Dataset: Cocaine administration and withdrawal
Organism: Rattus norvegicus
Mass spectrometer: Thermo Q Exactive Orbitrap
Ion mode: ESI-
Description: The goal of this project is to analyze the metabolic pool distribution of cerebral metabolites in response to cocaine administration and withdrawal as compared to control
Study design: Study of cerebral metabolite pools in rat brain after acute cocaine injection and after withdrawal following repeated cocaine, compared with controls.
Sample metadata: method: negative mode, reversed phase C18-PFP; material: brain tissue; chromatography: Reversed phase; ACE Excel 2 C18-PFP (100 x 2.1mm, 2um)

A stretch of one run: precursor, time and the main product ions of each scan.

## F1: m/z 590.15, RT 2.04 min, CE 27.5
mz:
257.15 258.17 331.04 350.22 435.06 545.18 572.32
relative abundance:
0.01 0.02 0.07 0.02 0.02 0.01 1.00

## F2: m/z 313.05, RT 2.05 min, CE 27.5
mz:
96.01 231.14 233.01 234.07 268.00 269.13 270.22
relative abundance:
0.02 0.01 1.00 0.13 0.09 0.02 0.01

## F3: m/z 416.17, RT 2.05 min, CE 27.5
mz:
148.02 162.03 188.02 192.06 205.87 223.10 234.94 292.08 293.08 309.96 311.24 336.04 337.05 338.03 343.07 354.06 355.11 356.23 372.11 381.13 397.97 399.07 400.19
relative abundance:
0.02 0.01 0.01 0.02 0.06 0.17 0.01 1.00 0.03 0.02 0.03 0.53 0.03 0.01 0.01 0.10 0.05 0.01 0.13 0.07 0.21 0.40 0.02

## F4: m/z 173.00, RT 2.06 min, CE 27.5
mz:
79.98 93.02 94.06 109.03 128.98 131.05 145.95 154.04 154.98 172.87
relative abundance:
0.07 0.24 0.02 0.03 0.01 0.01 0.10 0.05 0.02 1.00

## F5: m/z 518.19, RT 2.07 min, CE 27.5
mz:
193.98 195.06 323.06
relative abundance:
1.00 0.02 0.01

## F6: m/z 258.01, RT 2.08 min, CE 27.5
mz:
79.81 80.96 131.02 178.02 179.10 194.19
relative abundance:
0.01 0.07 0.01 1.00 0.09 0.02

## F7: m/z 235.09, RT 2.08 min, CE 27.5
mz:
73.87 133.99 159.97 160.96 190.96 192.07 220.17
relative abundance:
0.08 0.01 1.00 0.05 0.53 0.04 0.01

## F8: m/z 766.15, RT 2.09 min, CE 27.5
mz:
333.20 426.20 568.73 704.27 726.13 727.03 733.22 735.13 736.00 738.99 742.04 743.72 745.04 748.08 748.97 757.02
relative abundance:
0.01 0.01 0.01 0.01 0.11 0.01 0.02 0.35 0.04 0.01 0.01 0.03 0.02 1.00 0.12 0.35

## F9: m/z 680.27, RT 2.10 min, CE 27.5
mz:
194.17 221.13 226.70 233.03 245.19 260.25 305.22 323.04 338.29 339.07 383.19 384.11 397.21 407.24 408.23 409.12 425.24 426.37 449.39 457.37 485.18 486.06 515.25 519.11 581.00 582.14 590.86 635.28 636.41 637.49 643.18 645.22 661.07 662.09 663.29 671.94
relative abundance:
0.16 0.17 0.03 0.03 0.02 0.02 0.02 0.04 0.11 0.05 0.14 0.02 0.06 0.44 0.09 0.03 0.06 0.02 0.03 0.03 1.00 0.20 0.02 0.04 0.03 0.02 0.03 0.03 0.03 0.02 0.02 0.03 0.06 0.07 0.02 0.03

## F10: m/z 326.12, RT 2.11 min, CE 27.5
mz:
100.94 161.06 164.08 206.12 235.98 248.09 266.09 278.05 307.99
relative abundance:
0.02 0.03 0.14 0.02 1.00 0.02 0.06 0.53 0.05

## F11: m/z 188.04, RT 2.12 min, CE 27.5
mz:
144.11
relative abundance:
1.00

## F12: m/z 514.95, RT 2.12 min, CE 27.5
mz:
144.15 164.05 188.04 236.11 278.11 326.03
relative abundance:
0.02 0.05 1.00 0.12 0.05 0.69

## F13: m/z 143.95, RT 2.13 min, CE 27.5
mz:
143.92
relative abundance:
1.00

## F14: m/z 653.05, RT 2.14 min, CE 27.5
mz:
236.08 259.99 278.17 308.03 326.04 608.37 630.68
relative abundance:
0.20 0.01 0.10 0.01 1.00 0.02 0.01

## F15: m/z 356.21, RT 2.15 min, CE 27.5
mz:
194.06
relative abundance:
1.00

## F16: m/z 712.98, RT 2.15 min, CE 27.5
mz:
356.03
relative abundance:
1.00

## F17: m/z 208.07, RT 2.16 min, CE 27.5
mz:
119.01 120.00 121.12 144.97 146.11 147.14 164.03 177.13 189.00 190.05 191.12 208.17
relative abundance:
0.04 0.20 0.08 0.04 0.07 0.01 1.00 0.02 0.03 0.07 0.02 0.01

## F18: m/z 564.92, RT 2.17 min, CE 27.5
mz:
194.07 356.11
relative abundance:
0.06 1.00

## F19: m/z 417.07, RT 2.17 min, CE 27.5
mz:
207.07 208.24
relative abundance:
0.04 1.00

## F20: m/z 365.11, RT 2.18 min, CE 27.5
mz:
161.04 203.05 245.04 274.99 287.07 305.01 317.03 347.07
relative abundance:
0.02 0.18 0.03 1.00 0.03 0.09 0.29 0.04

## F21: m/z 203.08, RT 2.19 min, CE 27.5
mz:
73.60 115.95 142.02 158.04 159.06 160.08 172.95 185.17 185.98 203.10
relative abundance:
0.01 0.29 0.11 0.15 1.00 0.03 0.03 0.01 0.26 0.01

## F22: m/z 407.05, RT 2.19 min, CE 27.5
mz:
203.01
relative abundance:
1.00

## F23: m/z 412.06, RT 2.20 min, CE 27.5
mz:
159.04 203.05 204.11 207.11 208.05
relative abundance:
0.01 1.00 0.03 0.26 0.73

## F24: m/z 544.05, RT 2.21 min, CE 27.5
mz:
159.12 203.00
relative abundance:
0.02 1.00

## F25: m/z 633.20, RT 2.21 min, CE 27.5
mz:
429.16 430.23
relative abundance:
1.00 0.33

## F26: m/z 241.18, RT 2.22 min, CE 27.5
mz:
129.99 197.05 198.11 223.04
relative abundance:
0.02 1.00 0.12 0.01

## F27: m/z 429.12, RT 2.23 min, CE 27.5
mz:
129.96 166.94 192.13 203.00 204.01 225.05 226.05 265.06 266.96 298.07 299.12 300.24 304.17 317.05 323.39 330.09 365.18 383.94 385.09 386.20 399.07 400.23 401.22 406.34 409.90 411.11 412.15 418.19 420.48
relative abundance:
0.01 0.06 0.01 0.24 0.03 1.00 0.08 0.02 0.01 0.42 0.09 0.02 0.11 0.01 0.01 0.04 0.02 0.03 0.03 0.01 0.02 0.14 0.04 0.01 0.02 0.04 0.04 0.01 0.02

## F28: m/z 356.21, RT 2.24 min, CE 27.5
mz:
193.97
relative abundance:
1.00

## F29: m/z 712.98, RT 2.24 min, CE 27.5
mz:
356.04 662.81 696.47 704.25
relative abundance:
1.00 0.01 0.01 0.02

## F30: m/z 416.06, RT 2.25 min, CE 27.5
mz:
223.01 372.15 373.28 397.58 399.10
relative abundance:
0.03 0.02 0.07 0.02 1.00

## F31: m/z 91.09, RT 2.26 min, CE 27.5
mz:
59.04 70.86 88.98 90.93
relative abundance:
0.06 0.09 0.04 1.00

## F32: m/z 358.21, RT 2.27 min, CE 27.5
mz:
121.91 194.01 194.95 196.07 315.08 340.06
relative abundance:
1.00 0.18 0.32 0.02 0.02 0.01

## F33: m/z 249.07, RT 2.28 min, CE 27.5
mz:
73.99 113.02 130.98 174.12 190.05 205.01 231.02
relative abundance:
0.02 0.05 1.00 0.08 0.01 0.04 0.01

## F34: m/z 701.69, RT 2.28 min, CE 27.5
mz:
426.24 568.05 568.95 580.93 581.86 590.16 590.99 598.96 655.75 661.31 670.63 671.48 677.42 678.05 679.49 682.50 683.60 684.41 686.52 692.49 693.35
relative abundance:
0.01 0.08 0.01 0.05 0.01 0.68 0.06 0.01 0.02 0.02 0.29 0.06 0.06 0.07 0.03 0.01 0.27 0.05 0.01 1.00 0.02

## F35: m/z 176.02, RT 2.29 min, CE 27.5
mz:
131.09 133.09 147.90 157.03 175.94
relative abundance:
0.01 0.01 0.07 0.01 1.00

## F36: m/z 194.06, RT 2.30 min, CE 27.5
mz:
73.88 107.01 121.91 122.96 123.96 135.06 136.02 149.05 152.11 194.03
relative abundance:
0.02 0.02 0.07 1.00 0.06 0.23 0.01 0.01 0.02 0.72

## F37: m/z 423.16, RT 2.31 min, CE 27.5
mz:
217.13 218.05 260.97 277.03 362.30 379.11 380.20 404.27 405.31
relative abundance:
1.00 0.11 0.09 0.01 0.01 0.39 0.04 0.02 0.02

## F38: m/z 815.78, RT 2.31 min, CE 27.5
mz:
402.32 426.28 446.16 544.15 561.03 561.93 583.58 674.39 676.33 685.55 716.96 741.12 750.06 762.34 763.12 766.56 770.06 771.03 775.91 777.08 782.43 784.71 785.65 788.67 789.60 791.61 792.48 793.69 794.64 796.17 797.43 798.10 799.02 800.51 806.45 807.13
relative abundance:
0.02 0.04 0.04 0.02 0.01 0.02 0.01 0.01 0.01 0.03 0.02 0.02 0.02 0.05 0.02 0.04 0.03 0.01 0.16 0.01 0.01 1.00 0.22 0.13 0.03 0.05 0.02 0.32 0.09 0.01 0.53 0.66 0.03 0.05 0.61 0.16

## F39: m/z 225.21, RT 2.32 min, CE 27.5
mz:
81.00 83.04 84.10 125.05 126.13 128.90 130.02 131.23 136.96 143.08 151.88 162.99 165.10 180.00 181.03 182.07 192.05 196.98 207.14 208.07 209.06 225.27
relative abundance:
0.20 1.00 0.06 0.12 0.02 0.01 0.02 0.02 0.02 0.26 0.02 0.01 0.01 0.01 0.05 0.02 0.03 0.02 0.67 0.08 0.02 0.05

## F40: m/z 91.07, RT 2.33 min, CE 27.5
mz:
58.96 71.02 88.88 91.01
relative abundance:
0.05 0.07 0.04 1.00
